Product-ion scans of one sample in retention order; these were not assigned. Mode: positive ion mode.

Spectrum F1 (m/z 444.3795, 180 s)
strong (>30%): 444.380
medium (5-30%): 59.062 100.113 427.383
weak (<5%): 83.086 83.097 88.117 277.213 299.163 315.186 324.230 361.154 381.372 399.235 399.244 399.253 409.368 427.301

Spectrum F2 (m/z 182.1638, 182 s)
strong (>30%): 84.084 99.093 182.164
medium (5-30%): 123.093
weak (<5%): 98.975 123.054

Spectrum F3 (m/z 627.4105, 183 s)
strong (>30%): 219.174 610.404 627.413
medium (5-30%): 433.364 434.372
weak (<5%): 97.081 167.070 168.076 203.146 432.387 433.397 505.166 523.206 565.196 567.219 567.366 582.363 610.448

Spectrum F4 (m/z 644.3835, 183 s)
strong (>30%): 435.171 545.285 644.389
medium (5-30%): 100.114 119.084 228.998 459.287
weak (<5%): 133.068 133.089 177.111 183.044 379.101 425.192 545.139 584.267 584.375 584.409 600.228

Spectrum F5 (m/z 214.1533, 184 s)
strong (>30%): 113.037 127.089 155.082 197.128
medium (5-30%): 70.069 85.040 123.077 128.082 154.976 172.109 172.144 172.988
weak (<5%): 59.065 83.086 112.968 113.951

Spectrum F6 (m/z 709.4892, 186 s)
strong (>30%): 323.224 608.504
medium (5-30%): 184.071 185.075 324.234 351.303 365.095 365.131 365.278 365.330 607.490 649.425 649.474 649.528 651.377 668.517 673.531 689.505

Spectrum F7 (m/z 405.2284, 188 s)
strong (>30%): 405.228
medium (5-30%): 323.228 345.222
weak (<5%): 67.060 81.071 84.083 101.123 125.135 222.120 275.230 279.223 321.180 321.290 322.188 347.179 387.352

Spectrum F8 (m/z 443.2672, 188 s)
strong (>30%): 309.209 323.226 443.267
medium (5-30%): 383.245
weak (<5%): 341.217 341.233 341.240 383.283

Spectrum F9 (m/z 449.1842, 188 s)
strong (>30%): 243.021 449.185
medium (5-30%): 117.009 147.018 353.189 367.281 389.256 417.169
weak (<5%): 59.060 59.068 83.047 104.991 149.034 159.018 165.032 211.051 315.231 361.105

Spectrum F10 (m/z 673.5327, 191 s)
strong (>30%): 329.242 673.532
medium (5-30%): 367.285 389.264
weak (<5%): 315.223 574.403 613.493 613.510 671.380

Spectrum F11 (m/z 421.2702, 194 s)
strong (>30%): 169.026 421.271
medium (5-30%): 113.000 257.002 338.203 339.206
weak (<5%): 100.113 143.155 198.958 300.990 309.207 314.010 321.148 322.188 326.044 338.972 380.233 404.144

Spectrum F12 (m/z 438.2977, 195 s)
strong (>30%): 169.026 421.273
medium (5-30%): 113.000 438.299

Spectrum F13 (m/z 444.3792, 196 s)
strong (>30%): 59.063 444.380
medium (5-30%): 100.114 324.231
weak (<5%): 185.121 299.154 309.206 310.211 323.229 340.017 381.395 384.251 384.268 399.253 409.365 427.250 427.312 427.384

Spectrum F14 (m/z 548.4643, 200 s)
strong (>30%): 531.272 531.445 548.469
medium (5-30%): 100.110 119.085 133.061 251.202 263.126 279.231 307.116 397.199 513.422
weak (<5%): 81.071 431.356 439.409 489.249 490.264 513.451

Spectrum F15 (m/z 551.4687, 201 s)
strong (>30%): 491.351 533.444 534.454 551.469
medium (5-30%): 265.225 371.233 431.254 452.200 487.462 491.247 497.431 497.450 515.429 515.451 533.475 534.293
weak (<5%): 329.242 491.229

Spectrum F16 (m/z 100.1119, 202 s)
strong (>30%): 55.058 83.087 100.114
weak (<5%): 53.042

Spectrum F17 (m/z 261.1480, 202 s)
strong (>30%): 98.977 159.029
medium (5-30%): 54.989 99.978 140.001 140.997 141.007 158.995 159.999 160.006 160.035 201.021 201.059 219.090 220.110 261.151
weak (<5%): 88.077 201.072

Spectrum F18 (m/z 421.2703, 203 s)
strong (>30%): 169.026 386.334 404.342 421.275
medium (5-30%): 112.997 198.957 256.974 256.999 301.004 322.193 385.308 404.360
weak (<5%): 71.083 88.113 119.075 257.018 326.048 403.334

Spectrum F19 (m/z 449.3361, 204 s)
strong (>30%): 59.062 449.338
weak (<5%): 350.181 350.224 366.214 367.284 389.246 393.066

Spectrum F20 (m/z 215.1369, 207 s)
strong (>30%): 113.950 154.977 215.133
medium (5-30%): 69.961 71.942 89.037 112.920 131.962 154.936 155.118 156.079 173.097 173.124 174.008 198.137
weak (<5%): 84.086 85.042 131.089

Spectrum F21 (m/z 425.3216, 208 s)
strong (>30%): 425.316
medium (5-30%): 100.113 244.912 257.116 313.179 326.279
weak (<5%): 57.075 59.068 161.131 172.978 201.044 215.037 240.145 257.127 259.020 277.022 324.242 365.026

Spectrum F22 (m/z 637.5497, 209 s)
strong (>30%): 637.544
medium (5-30%): 59.065 525.176 577.331 581.241 601.420
weak (<5%): 100.112 165.095 355.209 428.355 444.349 462.368 513.704 619.403

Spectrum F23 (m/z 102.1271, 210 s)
strong (>30%): 60.048 102.130
medium (5-30%): 58.068 60.084 74.099
weak (<5%): 56.053 61.069 72.083 84.081 85.101

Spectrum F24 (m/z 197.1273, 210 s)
strong (>30%): 113.036 155.084 155.113
medium (5-30%): 113.953 114.955 154.903 154.978
weak (<5%): 68.017 70.030

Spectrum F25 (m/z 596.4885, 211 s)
strong (>30%): 543.475 561.488 579.497
medium (5-30%): 100.112 515.480 525.466
weak (<5%): 245.224 279.226 389.380 401.324 405.376 407.364 449.365 497.473 499.493 507.452 561.555 578.478

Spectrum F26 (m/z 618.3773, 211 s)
strong (>30%): 88.077 88.114 119.085 531.254
medium (5-30%): 397.193 531.280 531.301 559.146

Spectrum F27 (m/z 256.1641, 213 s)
strong (>30%): 127.086 154.977 163.076 239.142 256.162
medium (5-30%): 59.054 84.082 85.041 89.058 105.034 113.952 127.055 155.042 155.082 196.113 197.092 214.156 240.174

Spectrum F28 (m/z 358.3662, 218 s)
strong (>30%): 341.093 358.368
medium (5-30%): 256.962 298.309 313.338 340.352
weak (<5%): 88.117 91.055 100.109 149.024 152.062 165.068 167.093 228.094 229.047 247.049 265.060 313.146

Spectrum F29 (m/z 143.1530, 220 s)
strong (>30%): 143.155
medium (5-30%): 59.064 84.082 101.109 102.092
weak (<5%): 60.046 60.085 100.040 101.069

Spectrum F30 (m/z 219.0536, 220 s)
strong (>30%): 98.976
medium (5-30%): 54.991 158.998 159.031
weak (<5%): 97.997 98.997 159.012 203.145

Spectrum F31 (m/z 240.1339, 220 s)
strong (>30%): 127.086 198.090 240.133
medium (5-30%): 84.082 85.041 139.005 149.022 163.072 177.054 180.977 181.092
weak (<5%): 89.057 111.056 155.117 164.077 195.121 223.095

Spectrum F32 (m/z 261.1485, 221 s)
strong (>30%): 98.976 140.002
medium (5-30%): 55.000 88.082 99.010 99.982 141.001 141.010 158.995 159.029 160.000 160.036 160.041 177.064 183.025 201.047
weak (<5%): 200.059

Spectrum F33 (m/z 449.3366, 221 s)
strong (>30%): 59.063 449.338
weak (<5%): 59.085 84.083 101.114 348.209 366.191

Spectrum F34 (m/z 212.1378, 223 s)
strong (>30%): 128.046 170.089 195.120
medium (5-30%): 58.070 84.084 89.059 89.119 111.057 127.087 133.087 170.123 170.136 171.152
weak (<5%): 87.020 128.080

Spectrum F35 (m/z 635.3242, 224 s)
strong (>30%): 635.323
medium (5-30%): 219.173 467.139 523.203 579.270
weak (<5%): 59.062 163.111 184.071 215.137 271.209 335.173 411.078 467.118 523.175 573.189 575.337 579.246 597.441

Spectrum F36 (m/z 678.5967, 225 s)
strong (>30%): 678.601
medium (5-30%): 100.113 561.481
weak (<5%): 55.057 83.088 184.072 579.255 579.271 579.492 580.522 618.192 618.373 618.429 618.463 620.423 661.461 661.525

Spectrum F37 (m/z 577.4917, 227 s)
strong (>30%): 560.474 577.487
medium (5-30%): 279.231 280.233 523.447 524.448 541.459 542.465 559.474
weak (<5%): 391.363 405.369 413.259 446.373 448.346 463.372 478.201 513.468 532.286

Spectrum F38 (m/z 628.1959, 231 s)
strong (>30%): 355.069 371.101 628.193
medium (5-30%): 207.031 223.064 266.998 281.051 297.084 341.021 429.088 445.123 593.155 611.166
weak (<5%): 73.050 147.066 149.044 241.074 389.104

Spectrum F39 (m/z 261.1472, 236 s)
strong (>30%): 98.976 99.979 158.997
medium (5-30%): 54.985 140.004 141.006 141.041 149.085 159.038 159.995 160.030 200.028 201.065 201.072 219.131 222.796 222.907 227.187

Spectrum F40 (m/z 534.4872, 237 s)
strong (>30%): 100.112 534.480
medium (5-30%): 397.044 439.122 499.221 517.239
weak (<5%): 83.088 88.113 143.124 144.117 329.269 427.091 433.148 435.217 451.197 452.365 474.278 492.255

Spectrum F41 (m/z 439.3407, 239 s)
strong (>30%): 340.185 351.329 439.347
medium (5-30%): 123.085 316.905 319.007 333.306 421.322
weak (<5%): 85.101 256.960

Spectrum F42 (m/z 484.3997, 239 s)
strong (>30%): 449.388 484.400
medium (5-30%): 88.116 100.116

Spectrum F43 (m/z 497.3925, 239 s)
strong (>30%): 59.062
medium (5-30%): 83.087 85.030 100.117

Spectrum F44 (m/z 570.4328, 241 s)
strong (>30%): 177.090 570.435
medium (5-30%): 371.211 385.207 489.463 517.457 535.471 553.458 553.491
weak (<5%): 103.042 133.062 359.182 371.243 471.287 479.483 499.452 552.457 553.418

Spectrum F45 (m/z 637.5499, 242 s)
strong (>30%): 637.547
medium (5-30%): 59.063 219.170 577.402 581.243
weak (<5%): 100.111 119.080 184.075 185.083 337.026 525.173 601.414

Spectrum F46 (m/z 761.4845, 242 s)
strong (>30%): 219.174 761.484
medium (5-30%): 744.456
weak (<5%): 179.106 203.142 632.328 688.394

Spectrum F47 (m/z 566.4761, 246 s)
strong (>30%): 88.113 369.350 479.372
medium (5-30%): 419.351 461.362
weak (<5%): 88.077 147.117 161.133 165.091 189.162 243.213 257.225 259.243 265.176 293.209 307.225 335.253 391.319

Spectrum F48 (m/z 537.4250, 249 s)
strong (>30%): 417.292 537.422
medium (5-30%): 59.062 59.070 100.109 281.062 282.051 415.862 433.254 433.304 438.263 477.290 477.316 479.176
weak (<5%): 88.116 147.075 222.082 520.141

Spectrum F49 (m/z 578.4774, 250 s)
strong (>30%): 479.375 561.486
medium (5-30%): 419.352 525.471 543.473
weak (<5%): 100.112 279.233 280.239 281.244 307.262 348.185 404.246 449.353 460.307 461.358 509.227 518.244 560.472

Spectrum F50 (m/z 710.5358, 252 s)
strong (>30%): 710.535
medium (5-30%): 611.435 665.345
weak (<5%): 100.113 119.085 133.064 219.168 237.166 281.139 411.176 429.189 441.181 441.196 531.277 545.249 611.411 625.405 708.268

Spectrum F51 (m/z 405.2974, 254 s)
strong (>30%): 71.088 149.022 322.218
medium (5-30%): 57.072 127.147 180.079 256.968 261.150 279.161 282.940 293.182
weak (<5%): 85.102 85.109 121.041

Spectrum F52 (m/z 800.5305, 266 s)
strong (>30%): 782.563
medium (5-30%): 184.073
weak (<5%): 59.062 185.075 186.077 392.288 615.403 720.536 720.560 769.479 783.557

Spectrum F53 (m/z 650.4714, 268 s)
strong (>30%): 184.071 650.471
medium (5-30%): 220.081
weak (<5%): 100.112 124.999 125.023 156.066 166.049 202.070 605.313 614.418 633.303 633.365

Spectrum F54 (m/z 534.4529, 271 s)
strong (>30%): 397.053 433.150 435.355 534.445
medium (5-30%): 100.112 323.229 336.190 377.096 418.168 439.134 452.361 452.384 474.252 474.327 499.210 517.238 517.377 517.422

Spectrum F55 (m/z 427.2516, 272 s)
strong (>30%): 427.251
medium (5-30%): 164.986 179.000 247.065 261.080
weak (<5%): 100.117 101.120 184.074 366.997

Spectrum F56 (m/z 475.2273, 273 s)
strong (>30%): 419.165 475.226
medium (5-30%): 147.020 363.102 417.160 418.161
weak (<5%): 147.118 148.025 148.121 165.032 210.990 229.005 279.117 306.037 307.038 335.176 361.089 362.102

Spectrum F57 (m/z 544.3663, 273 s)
strong (>30%): 100.113
medium (5-30%): 417.155 485.243 509.337 526.127
weak (<5%): 55.061

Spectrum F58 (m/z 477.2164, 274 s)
strong (>30%): 279.115 335.177 361.096 417.159
medium (5-30%): 215.143 223.052 243.175 271.207 305.033 477.216
weak (<5%): 57.072 147.118 159.080 193.040 205.042 213.164 241.062 343.086

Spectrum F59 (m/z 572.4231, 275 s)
strong (>30%): 417.159 572.420
medium (5-30%): 100.112 335.176 361.093 361.190 417.254 473.224 473.319
weak (<5%): 83.087 215.143 223.056 271.207 279.116 305.030 305.136 473.369 519.499

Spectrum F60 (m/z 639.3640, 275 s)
strong (>30%): 622.313
medium (5-30%): 454.126 509.184 510.190 566.252
weak (<5%): 223.053 224.056 271.206 272.209 279.115 280.119 335.177 336.181 453.122 565.249 621.310

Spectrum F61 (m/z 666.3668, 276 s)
strong (>30%): 621.311 666.368
medium (5-30%): 509.184 565.247
weak (<5%): 223.053 271.206 279.115 335.177 433.156 453.123

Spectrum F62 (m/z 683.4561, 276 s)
strong (>30%): 623.316
medium (5-30%): 510.186 511.189 566.250 567.253 622.311 683.463
weak (<5%): 223.053 335.180 336.181 337.182 454.122 455.124 500.444 509.194 565.251 621.306 624.432

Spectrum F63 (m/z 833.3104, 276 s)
strong (>30%): 770.511
medium (5-30%): 212.146 213.170 219.172 417.165 490.476 714.443 815.584 833.318
weak (<5%): 184.071 203.141 217.155 356.069 524.276 643.285 643.310 648.323

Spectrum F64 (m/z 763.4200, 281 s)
strong (>30%): 143.117 143.154 703.299
medium (5-30%): 621.307 643.287 722.253
weak (<5%): 84.082 141.141 142.134 143.080 184.077 481.331 509.179 565.251 622.294 710.474 719.303 721.308

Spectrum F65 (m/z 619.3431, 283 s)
strong (>30%): 337.155
medium (5-30%): 265.101 509.182 589.307
weak (<5%): 499.283 565.245

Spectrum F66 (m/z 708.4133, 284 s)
strong (>30%): 88.113 621.311
medium (5-30%): 88.077 509.185 706.144
weak (<5%): 565.248

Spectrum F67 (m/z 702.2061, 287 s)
strong (>30%): 355.068 371.100 429.089 702.212
medium (5-30%): 184.073 207.033 223.065 281.051 297.082 341.019 445.117 519.136 643.283 644.288 667.174
weak (<5%): 221.088 266.994 315.089

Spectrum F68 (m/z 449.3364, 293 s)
strong (>30%): 59.063 449.336
medium (5-30%): 350.339
weak (<5%): 84.080 101.115 238.955 263.145 267.176 282.951 350.235 407.240

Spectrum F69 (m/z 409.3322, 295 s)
strong (>30%): 149.023 150.024 392.289 409.327
medium (5-30%): 57.073 71.086 151.073 167.032 168.038 177.089 191.105 197.134 205.116 215.142 280.174 293.208 367.191
weak (<5%): 251.160

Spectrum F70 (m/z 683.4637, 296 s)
strong (>30%): 683.464
medium (5-30%): 610.264 622.315 623.319 623.416
weak (<5%): 59.064 281.122 377.085 510.206 511.179 511.206 545.258 566.252 567.262 621.343 624.445 639.679 666.353

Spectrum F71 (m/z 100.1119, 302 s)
strong (>30%): 55.058 83.088 100.114
weak (<5%): 53.042

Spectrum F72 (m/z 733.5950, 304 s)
strong (>30%): 184.073 675.543
medium (5-30%): 733.598
weak (<5%): 657.539

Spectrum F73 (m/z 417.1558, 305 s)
strong (>30%): 417.161
medium (5-30%): 147.118 223.051 229.004 305.041 335.179 357.253 361.103
weak (<5%): 57.078 147.018 162.944 215.141 243.173 271.198 279.111 335.191 348.245 357.758

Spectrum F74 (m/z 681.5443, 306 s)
strong (>30%): 681.552
medium (5-30%): 498.484 621.312 622.477
weak (<5%): 59.062 271.212 279.121 335.178 453.120 468.470 474.474 492.478 505.428 509.184 565.256 639.303 664.452

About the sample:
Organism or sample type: Homo sapiens
Study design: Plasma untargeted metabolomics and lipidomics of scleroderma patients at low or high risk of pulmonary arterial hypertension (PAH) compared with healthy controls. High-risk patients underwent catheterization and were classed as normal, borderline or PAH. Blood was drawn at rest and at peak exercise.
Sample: material: plasma; method: reversed-phase LC-MS, positive mode, QTOF; clinical group: scleroderma, low risk of PAH; treatment: peak exercise
Dataset: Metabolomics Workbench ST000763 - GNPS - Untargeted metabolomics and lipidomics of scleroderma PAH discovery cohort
